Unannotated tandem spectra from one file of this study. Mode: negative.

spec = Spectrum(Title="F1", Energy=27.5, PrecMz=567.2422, x=[567.2423, 549.2299, 99.9259, 116.9287, 537.2313, 115.9210, 550.2301, 145.9003, 62.9411, 111.1317, 116.0674, 149.1387], y=[100, 74, 45, 39, 17, 15, 12, 9, 8, 8, 8, 8])

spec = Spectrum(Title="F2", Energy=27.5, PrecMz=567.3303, x=[485.3275, 567.3302, 486.3282, 61.9884, 57.0345, 483.3131, 507.3088, 80.9168, 467.3183, 383.2975, 99.9260, 59.0137, 439.3194, 116.9669, 96.9598], y=[100, 39, 10, 6, 5, 4, 4, 4, 2, 2, 2, 1, 1, 1, 1])

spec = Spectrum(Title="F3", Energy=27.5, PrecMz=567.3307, x=[567.3303, 507.3098, 69.1002, 508.3118, 78.9190, 61.9882, 275.0727, 508.2460, 99.0446, 516.3067, 57.0343, 59.0135, 228.8068, 365.2456, 106.9317], y=[100, 50, 7, 7, 4, 2, 1, 1, 1, 1, 1, 1, 1, 1, 1])

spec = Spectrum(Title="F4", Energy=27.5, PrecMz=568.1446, x=[61.9884, 59.0139, 87.0453, 507.2393, 69.0613, 213.0504, 71.0139, 89.0246, 101.0249, 128.9931, 507.3566, 169.0611, 214.0544, 481.2619, 525.2513, 69.0571, 131.0356, 377.2204], y=[100, 6, 4, 2, 2, 2, 2, 1, 1, 1, 1, 1, 1, 1, 1, 1, 1, 1])

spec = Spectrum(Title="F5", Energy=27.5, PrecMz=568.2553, x=[61.9883, 59.0137, 490.2360, 508.2426, 295.1114, 338.3152], y=[100, 26, 20, 20, 17, 15])

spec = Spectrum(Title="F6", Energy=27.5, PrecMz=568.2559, x=[61.9883, 87.0086, 164.8354, 516.3989, 59.0137, 63.9943, 360.3192, 129.0607], y=[100, 86, 68, 45, 42, 40, 39, 36])

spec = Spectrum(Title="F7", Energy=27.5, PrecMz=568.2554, x=[59.0139, 61.9883, 509.2584, 191.0557, 508.2365, 139.0776, 530.9850, 99.0454, 356.1936, 300.0822, 80.9934, 315.1060, 137.9072], y=[100, 23, 6, 6, 5, 4, 4, 4, 4, 4, 3, 3, 3])

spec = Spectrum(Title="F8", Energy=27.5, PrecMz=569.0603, x=[116.9287, 99.9259, 117.9287], y=[100, 9, 4])

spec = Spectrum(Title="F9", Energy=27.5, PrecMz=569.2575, x=[99.9259, 116.9287, 569.2576, 115.9209, 551.2474, 539.2479, 171.9473, 521.2371, 552.2497, 83.0502, 100.9260, 100.9337, 155.9519, 117.9287, 111.0454, 193.9675, 565.2231, 71.0140, 209.8247, 405.1171, 194.9741, 426.3421], y=[100, 59, 57, 37, 36, 8, 7, 6, 5, 4, 4, 3, 3, 2, 2, 2, 1, 1, 1, 1, 1, 1])

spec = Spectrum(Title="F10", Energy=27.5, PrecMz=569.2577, x=[569.2554, 99.9259, 116.9287, 115.9209, 551.2470, 171.9471, 61.9883, 507.2873, 552.2473, 539.2451, 100.9259, 451.3210, 521.2332, 100.9335, 536.2221, 155.9520, 83.0500, 292.7607, 70.9980, 117.9287, 354.1884, 71.0139], y=[100, 89, 50, 38, 26, 10, 7, 5, 4, 3, 3, 3, 2, 2, 2, 1, 1, 1, 1, 1, 1, 1])

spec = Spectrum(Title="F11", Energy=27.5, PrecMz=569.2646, x=[116.9287, 99.9259, 59.0138, 117.9287, 521.2031, 71.0140, 89.0244, 150.0323, 165.0558, 101.0248, 119.0348, 255.0307, 195.0665], y=[100, 9, 4, 4, 3, 3, 3, 3, 2, 1, 1, 1, 1])

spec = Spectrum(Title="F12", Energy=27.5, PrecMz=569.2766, x=[75.0088, 97.0659, 72.9930, 174.9633], y=[100, 3, 2, 2])

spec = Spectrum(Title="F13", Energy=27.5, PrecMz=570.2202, x=[61.9884, 179.0719, 150.0325], y=[100, 1, 1])

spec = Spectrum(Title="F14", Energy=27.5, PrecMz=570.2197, x=[61.9883], y=[100])

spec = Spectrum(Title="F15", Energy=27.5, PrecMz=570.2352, x=[61.9884, 59.0138, 60.0172, 510.2592], y=[100, 30, 2, 2])

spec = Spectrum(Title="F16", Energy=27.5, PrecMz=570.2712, x=[61.9883, 420.8141, 243.1498, 56.9872, 159.0737], y=[100, 16, 14, 14, 12])

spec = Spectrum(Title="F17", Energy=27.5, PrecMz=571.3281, x=[59.0139, 61.9883, 99.0452, 230.9778], y=[100, 7, 3, 2])

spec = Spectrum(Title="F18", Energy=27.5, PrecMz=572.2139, x=[61.9883, 59.0138], y=[100, 3])

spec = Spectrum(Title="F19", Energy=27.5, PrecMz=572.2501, x=[61.9883, 69.3592, 59.0138], y=[100, 3, 2])

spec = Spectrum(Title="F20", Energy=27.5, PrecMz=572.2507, x=[61.9883], y=[100])

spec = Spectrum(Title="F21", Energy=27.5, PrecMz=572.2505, x=[61.9883, 59.0138, 78.9190], y=[100, 2, 1])

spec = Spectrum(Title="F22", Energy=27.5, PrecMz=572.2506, x=[61.9883, 59.0139], y=[100, 3])

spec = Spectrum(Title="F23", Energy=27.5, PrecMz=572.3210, x=[509.3249, 61.9884, 510.3295, 69.0412, 355.2630, 78.9590, 421.2705, 57.0344, 499.3440, 242.8529, 91.0222, 245.0995], y=[100, 27, 12, 9, 2, 2, 2, 2, 1, 1, 1, 1])

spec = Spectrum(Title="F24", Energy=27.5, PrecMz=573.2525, x=[573.2515, 99.9258, 115.9209, 116.9287, 68.9928, 251.9737, 233.9620, 555.2432, 511.2520, 529.2620, 252.9804, 107.0500, 381.3177, 123.0455, 109.0653, 151.0398, 538.8490, 100.9259, 61.9883, 525.2355, 353.2879, 162.0366], y=[100, 77, 52, 48, 24, 18, 9, 8, 6, 6, 4, 4, 4, 4, 3, 3, 3, 3, 3, 3, 2, 2])

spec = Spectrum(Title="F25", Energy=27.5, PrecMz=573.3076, x=[59.0138, 61.9884, 69.0803, 513.2846, 89.0247], y=[100, 34, 5, 4, 1])

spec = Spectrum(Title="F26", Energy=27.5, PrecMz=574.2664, x=[61.9883, 59.0140], y=[100, 1])

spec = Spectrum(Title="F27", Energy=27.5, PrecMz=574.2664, x=[61.9883, 59.0137], y=[100, 3])

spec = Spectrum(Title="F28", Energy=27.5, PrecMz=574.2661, x=[61.9884], y=[100])

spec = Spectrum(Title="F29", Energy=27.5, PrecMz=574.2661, x=[61.9883, 69.0314, 59.0138, 177.0563], y=[100, 4, 1, 1])

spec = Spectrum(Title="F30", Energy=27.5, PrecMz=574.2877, x=[61.9883, 69.0324, 59.0139], y=[100, 2, 1])

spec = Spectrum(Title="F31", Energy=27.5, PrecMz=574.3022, x=[61.9883, 82.9542, 513.2855, 59.0138, 80.9169, 455.2422, 469.2963, 89.0243, 101.0248, 411.2550, 531.2976, 173.1324, 514.2904, 559.7501, 78.9591, 99.0449, 367.2640, 94.8965, 458.2464], y=[100, 42, 11, 10, 9, 7, 4, 2, 2, 1, 1, 1, 1, 1, 1, 1, 1, 1, 1])

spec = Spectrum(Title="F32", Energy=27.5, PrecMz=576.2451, x=[68.9864, 533.2381, 129.0564, 497.2157, 335.3036, 55.9380, 264.0907, 289.3165, 534.4321], y=[100, 36, 13, 10, 10, 10, 10, 10, 9])

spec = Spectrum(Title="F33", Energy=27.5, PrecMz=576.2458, x=[61.9883, 82.9542, 59.0138, 69.0492, 80.9169, 517.3414, 191.0566, 533.3353, 71.0141, 292.2015], y=[100, 7, 5, 5, 2, 2, 1, 1, 1, 1])

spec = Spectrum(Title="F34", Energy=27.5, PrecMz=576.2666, x=[61.9883, 59.0138], y=[100, 1])

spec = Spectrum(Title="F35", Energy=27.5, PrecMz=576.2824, x=[61.9883, 80.9169], y=[100, 2])

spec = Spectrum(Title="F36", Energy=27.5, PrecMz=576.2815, x=[61.9883, 59.0138], y=[100, 2])

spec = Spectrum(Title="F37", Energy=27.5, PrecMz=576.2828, x=[61.9883, 69.0289, 125.0246, 289.0692, 533.8201, 59.0139, 140.1012, 306.7351, 348.6983], y=[100, 9, 2, 1, 1, 1, 1, 1, 1])

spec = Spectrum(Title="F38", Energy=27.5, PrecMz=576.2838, x=[61.9883, 59.0138, 191.0572], y=[100, 1, 1])

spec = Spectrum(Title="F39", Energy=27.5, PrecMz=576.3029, x=[61.9884, 70.8865, 78.9593], y=[100, 1, 1])

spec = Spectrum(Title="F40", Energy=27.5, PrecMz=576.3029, x=[61.9883, 69.0242, 80.9653, 69.0199], y=[100, 2, 2, 2])

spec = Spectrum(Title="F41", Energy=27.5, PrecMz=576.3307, x=[576.3312, 491.3151, 451.3229, 85.0047, 516.3132, 116.9285, 61.9887, 332.9284, 80.9203], y=[100, 8, 6, 3, 2, 2, 2, 2, 2])

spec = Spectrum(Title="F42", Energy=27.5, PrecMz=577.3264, x=[295.2279, 520.3048, 61.9883, 277.2169, 195.1393, 78.9592, 59.0138, 152.9960, 521.3086, 296.2309, 242.0809, 191.0563, 449.2330, 125.0243, 71.0139, 93.0340, 113.0971, 577.3252, 277.1853, 341.2327, 168.0427, 171.0062], y=[100, 65, 22, 17, 16, 16, 8, 7, 7, 5, 5, 4, 4, 3, 2, 2, 2, 2, 2, 2, 2, 1])

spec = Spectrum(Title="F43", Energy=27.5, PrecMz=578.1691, x=[61.9883, 59.0139, 63.9926, 125.0249], y=[100, 2, 2, 2])

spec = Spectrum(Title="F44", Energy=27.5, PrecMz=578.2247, x=[302.0383, 269.0454, 301.0350, 270.0489, 578.2280, 272.0308, 256.0323, 264.9596, 109.0642], y=[100, 91, 83, 54, 46, 42, 39, 33, 30])

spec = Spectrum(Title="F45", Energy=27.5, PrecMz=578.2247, x=[61.9883, 69.0032, 543.2257, 59.0138, 191.0572, 420.9695, 125.0251], y=[100, 9, 2, 1, 1, 1, 1])

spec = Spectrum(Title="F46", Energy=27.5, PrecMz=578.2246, x=[61.9883], y=[100])

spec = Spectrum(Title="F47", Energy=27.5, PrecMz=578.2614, x=[61.9883, 59.0138, 69.9247, 71.0140], y=[100, 2, 1, 1])

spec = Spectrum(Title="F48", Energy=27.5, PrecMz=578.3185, x=[61.9883, 80.9651, 94.9810, 225.0072, 79.9576, 78.9593, 99.0456, 148.9913, 78.9858, 350.9486, 455.4341, 137.8575], y=[100, 8, 3, 2, 2, 2, 2, 2, 1, 1, 1, 1])

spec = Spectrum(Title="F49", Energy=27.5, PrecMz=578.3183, x=[61.9883, 80.9653, 94.9808, 225.0077, 78.9593, 96.9600, 122.9757, 164.9865, 125.0254, 567.4971, 90.9996, 105.0579, 158.0752, 209.1177, 209.7997, 400.3559], y=[100, 9, 3, 2, 2, 2, 2, 2, 1, 1, 1, 1, 1, 1, 1, 1])

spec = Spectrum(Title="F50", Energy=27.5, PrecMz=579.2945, x=[61.9883, 59.0138, 543.2599, 300.0294, 178.0277, 134.0376, 209.1184, 139.0764, 400.7949, 78.9592, 87.0087], y=[100, 11, 8, 8, 8, 8, 7, 6, 5, 5, 5])

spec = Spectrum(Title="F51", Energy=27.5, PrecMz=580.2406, x=[61.9884, 69.0033, 98.2200], y=[100, 2, 1])

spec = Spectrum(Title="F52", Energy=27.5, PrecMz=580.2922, x=[61.9883, 376.1286, 408.4689, 225.8842, 465.1069], y=[100, 20, 18, 17, 16])

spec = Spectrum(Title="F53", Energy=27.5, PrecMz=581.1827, x=[78.9591, 581.1827, 196.8950, 179.8924, 115.9209, 236.9261, 116.9287, 180.9003, 152.9959, 178.8846, 171.0063, 235.9181, 99.9259, 310.9637, 563.1736, 490.1441, 172.9546, 473.1412, 545.1619, 278.9366, 533.1580, 205.9081], y=[100, 78, 46, 36, 34, 30, 28, 26, 25, 15, 15, 10, 10, 9, 8, 8, 8, 8, 7, 6, 6, 5])

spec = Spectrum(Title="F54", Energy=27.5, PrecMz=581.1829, x=[78.9591, 581.1826, 196.8952, 115.9210, 116.9288, 179.8927, 236.9264, 180.9002, 152.9960, 99.0452, 171.0065, 235.9185, 99.9259, 310.9629, 178.8843, 278.9371, 172.9544, 473.1389, 490.1418, 563.1736, 205.9077, 150.9804], y=[100, 73, 49, 37, 36, 32, 32, 22, 21, 16, 14, 14, 12, 10, 10, 8, 8, 8, 8, 7, 6, 6])

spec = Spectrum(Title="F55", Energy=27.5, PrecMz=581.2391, x=[88.9882, 89.0246, 60.9931, 61.9884, 87.0089, 543.2217, 137.0242, 545.2778, 59.0136, 109.0297, 361.1639, 151.0398, 97.0298, 123.0451, 192.2202, 295.1254, 540.6501, 102.0543, 389.1647, 505.0969], y=[100, 20, 15, 10, 3, 2, 2, 2, 2, 2, 1, 1, 1, 1, 1, 1, 1, 1, 1, 1])

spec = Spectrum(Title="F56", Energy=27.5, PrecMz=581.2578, x=[99.9259, 581.2578, 116.9287, 115.9209, 61.9884, 519.2202, 100.9259, 549.2319, 117.9286, 97.9312, 167.9884, 537.2360, 196.9542, 211.9790, 419.2982, 83.0501, 183.9472, 517.2053, 100.9337, 451.3216, 535.2118, 114.9345], y=[100, 94, 80, 55, 6, 5, 3, 3, 2, 2, 2, 2, 1, 1, 1, 1, 1, 1, 1, 1, 1, 1])

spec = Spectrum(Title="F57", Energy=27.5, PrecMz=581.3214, x=[61.9884, 99.0452, 279.2335, 280.2379, 399.1474, 78.9591, 82.9614], y=[100, 6, 3, 1, 1, 1, 1])

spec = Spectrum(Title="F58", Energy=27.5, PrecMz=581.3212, x=[61.9883, 69.0994, 279.2338], y=[100, 2, 1])

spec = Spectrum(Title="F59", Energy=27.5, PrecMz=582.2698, x=[61.9883, 101.9810, 582.2695, 453.3029, 538.2794, 377.2501, 454.3044, 462.2272, 69.1001, 142.0129, 84.0095, 378.2517, 145.9710], y=[100, 23, 11, 4, 4, 3, 3, 2, 2, 2, 1, 1, 1])

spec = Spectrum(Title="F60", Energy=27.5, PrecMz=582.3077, x=[61.9884, 101.9811, 69.0166, 84.0093, 377.2486, 453.3007, 82.9542, 69.0206, 59.0136, 99.0452, 454.3046, 538.2809, 84.9512, 462.2272, 444.4383, 114.0590, 145.9702, 378.2523, 88.0367, 329.8895, 84.9023, 173.8826], y=[100, 22, 18, 10, 8, 8, 7, 4, 4, 4, 4, 4, 3, 2, 2, 2, 2, 2, 2, 2, 2, 2])

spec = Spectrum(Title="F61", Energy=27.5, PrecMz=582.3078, x=[61.9883, 507.3101, 175.2055, 134.0197, 163.1810, 175.9621], y=[100, 55, 42, 41, 41, 41])

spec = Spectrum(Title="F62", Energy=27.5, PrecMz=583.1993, x=[78.9591, 583.1972, 196.8950, 115.9208, 152.9962, 179.8924, 116.9286, 236.9264, 180.9005, 255.2330, 99.9261, 475.1562, 235.9189, 150.9798, 492.1617, 96.9696, 80.9652, 172.9547, 171.0063, 178.8843, 535.1774, 547.1776], y=[100, 66, 50, 42, 36, 32, 26, 23, 21, 12, 11, 9, 8, 7, 7, 7, 7, 6, 6, 6, 5, 5])

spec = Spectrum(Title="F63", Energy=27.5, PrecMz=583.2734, x=[583.2738, 99.9259, 116.9287, 115.9209, 100.9261, 453.3380, 100.9337, 117.9288, 571.2734, 553.2668, 183.9467, 131.9161, 211.9785, 167.9889, 521.2402], y=[100, 81, 60, 44, 3, 3, 2, 2, 2, 1, 1, 1, 1, 1, 1])

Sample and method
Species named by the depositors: Schisandra chinensis
Instrument: Q Exactive
Data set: Reference metabolome of Schisandra chinensis, several tissues, redundant spectra removed
